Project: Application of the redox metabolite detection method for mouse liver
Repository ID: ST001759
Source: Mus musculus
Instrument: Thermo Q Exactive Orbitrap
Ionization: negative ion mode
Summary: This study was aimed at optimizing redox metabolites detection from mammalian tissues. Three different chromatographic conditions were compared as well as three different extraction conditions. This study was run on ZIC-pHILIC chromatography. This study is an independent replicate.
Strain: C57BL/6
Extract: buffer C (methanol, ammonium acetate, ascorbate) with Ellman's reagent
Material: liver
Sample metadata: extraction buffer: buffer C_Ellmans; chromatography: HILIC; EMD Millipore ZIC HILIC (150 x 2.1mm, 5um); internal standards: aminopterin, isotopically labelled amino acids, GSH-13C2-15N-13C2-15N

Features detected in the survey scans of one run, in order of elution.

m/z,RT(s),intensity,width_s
219.071,522,1.4e5,16
153.017,522,1.4e5,25
96.978,522,1.2e5,30
394.081,522,9.5e4,18
84.009,522,8.6e4,120
549.112,522,7.7e4,10
191.067,522,7.6e4,19
417.071,522,7.5e4,12
331.051,522,7.4e4,9
223.028,522,7.2e4,15
663.153,522,6.9e4,12
103.999,522,6.8e4,28
410.075,522,5.2e4,10
433.066,522,5.0e4,10
546.172,522,4.8e4,9
340.204,522,4.7e4,4
397.018,522,4.4e4,7
667.127,522,4.4e4,4
74.025,522,4.4e4,19
254.221,522,4.2e4,15
530.104,522,4.1e4,4
331.055,522,4.1e4,6
389.084,522,3.8e4,6
270.003,522,3.6e4,9
293.052,522,3.5e4,4
254.078,522,3.5e4,7
685.137,523,6.8e4,12
587.146,523,4.0e4,9
439.149,524,4.6e5,12
115.076,524,4.5e5,201
359.120,524,2.4e5,27
95.980,524,2.1e5,185
83.014,524,2.0e5,19
305.065,524,1.9e5,10
334.126,524,1.7e5,10
547.168,524,1.7e5,15
180.060,524,1.4e5,21
352.094,524,1.2e5,13
143.556,524,1.2e5,10
413.076,524,8.2e4,13
